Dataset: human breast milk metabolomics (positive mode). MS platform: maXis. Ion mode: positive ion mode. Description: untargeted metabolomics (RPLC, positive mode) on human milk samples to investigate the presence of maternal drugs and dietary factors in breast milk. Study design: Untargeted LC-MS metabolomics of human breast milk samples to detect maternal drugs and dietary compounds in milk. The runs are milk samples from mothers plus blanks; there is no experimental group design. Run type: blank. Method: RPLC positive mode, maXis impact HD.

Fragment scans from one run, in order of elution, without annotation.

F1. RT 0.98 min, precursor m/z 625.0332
623.0311 389
622.0294 999
559.0198 41
558.0180 63
540.0046 171
477.9911 89
475.9922 76
455.9854 50
415.9707 47
413.9766 72
393.9722 74
331.9531 58

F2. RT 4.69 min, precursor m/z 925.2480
923.0113 310
922.0065 999
897.5155 112
828.7787 133
804.3818 117
752.3788 198
619.8365 112
447.7654 126
299.2069 155
195.0873 155
175.9249 128
174.0605 109
173.1317 177
158.9626 113
157.0986 107
142.0872 176
136.0734 130
129.1026 529
120.0787 158
114.0902 232
86.0972 128
85.0866 141

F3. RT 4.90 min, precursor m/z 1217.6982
999.1960 139
957.1703 135
931.1807 156
688.3568 130
658.2574 139
569.2154 210
512.1876 175
366.1375 552
308.1717 128
259.1530 139
204.0860 999
187.0850 223
186.0776 225
168.0663 364
159.0922 227
144.0663 230
138.0562 656
136.0764 201
129.1038 253
126.0560 187
120.0833 211
96.0469 189

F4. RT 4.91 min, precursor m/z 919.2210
762.7741 511
739.8900 481
687.3641 526
577.3172 699
515.7479 503
412.2444 579
366.1617 481
354.1743 556
338.2144 556
329.1873 503
226.1210 743
213.0853 601
198.1243 511
197.1315 571
187.0668 481
136.0763 533
130.0664 571
129.1015 999
126.0547 518
110.0748 473
110.0612 511
99.0937 533

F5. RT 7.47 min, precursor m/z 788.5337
726.7506 102
726.0166 102
699.7771 105
605.5450 147
603.5433 176
594.9457 98
547.3030 96
527.7581 116
520.7170 111
462.7885 190
447.8413 111
329.1371 100
302.0090 96
203.1231 111
184.9820 111
184.0732 999
169.9804 103
158.9661 114
157.0695 129
117.0896 160
104.1026 98
95.0864 114

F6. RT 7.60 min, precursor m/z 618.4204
558.0182 399
540.0042 710
477.9923 597
475.9944 377
455.9852 326
413.9794 604
291.9395 318
291.2339 402
289.9411 245
253.1405 435
247.2056 999
243.9421 366
237.1451 307
209.1161 498
205.1120 307
187.0752 263
147.0782 263
133.0827 278
123.9922 256
122.0674 252
121.1029 263
117.0919 380

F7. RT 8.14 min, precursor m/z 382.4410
382.4419 999
380.3908 98
345.2260 68
318.8615 76
265.2712 92
264.2615 140
244.9281 68
233.1913 64
215.2590 124
214.2526 153
199.1481 68
187.0289 68
171.0031 66
163.0041 80
155.0878 72
147.0839 64
145.0394 95
129.0497 66
124.9990 104
121.9575 87
117.0359 83
86.0963 88

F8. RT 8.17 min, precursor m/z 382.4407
382.4405 999
349.3046 80
339.3785 80
265.2724 74
264.2697 137
232.1240 86
220.1883 82
215.2549 77
214.2517 127
203.1459 86
191.0052 103
185.0659 89
184.9821 72
184.0718 176
181.0853 74
176.9786 73
137.0512 80
125.0005 89
111.0793 99
109.1000 79
91.0517 86
85.1013 142

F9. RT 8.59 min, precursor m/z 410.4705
410.4707 999
354.7753 60
289.9947 60
264.2692 102
246.9822 61
242.9562 61
242.2807 163
228.8943 59
223.0970 125
214.2552 123
212.2465 74
184.8952 62
184.0711 148
183.0672 70
180.9886 68
179.1774 72
173.0102 69
167.0385 62
165.1248 67
146.0152 59
121.1005 61
85.1011 96

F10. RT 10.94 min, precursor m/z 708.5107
666.4691 43
665.4617 106
664.4548 346
663.4514 676
609.3907 49
608.3936 386
607.3911 919
553.3413 74
552.3320 325
551.3271 999
497.2689 43
496.3418 46
496.2678 326
495.2662 825
440.2038 54
439.2033 167
383.1376 48

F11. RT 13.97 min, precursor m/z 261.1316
261.1305 999
251.9120 93
249.1620 85
222.8661 87
220.1708 85
191.0331 80
168.0733 77
167.0723 170
162.0887 90
149.1229 100
147.0792 147
146.0901 88
146.0732 88
145.0635 91
135.1045 109
133.1035 100
129.0679 85
121.0704 76
119.0858 80
107.0480 111
87.0007 76
45.9471 82

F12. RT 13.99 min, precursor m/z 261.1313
261.1317 999
259.1199 132
204.1474 69
203.1562 98
200.1314 74
184.0938 79
181.0757 74
179.1051 77
174.0713 68
173.0604 77
171.1228 84
164.1068 167
161.0958 246
156.0875 72
149.0592 138
145.0683 78
135.0780 97
133.0905 83
130.0816 70
122.0609 68
121.0614 107
119.0865 76

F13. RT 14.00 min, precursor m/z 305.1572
305.1564 999
303.1815 121
303.1436 125
288.1962 103
261.1446 65
231.1198 66
221.2014 54
221.1098 68
212.2400 69
204.1133 60
204.0821 57
201.0999 64
179.0741 55
174.1027 64
170.0480 60
169.0773 55
169.0411 60
165.1150 71
143.0403 61
113.0596 61
105.0745 82
91.0518 67
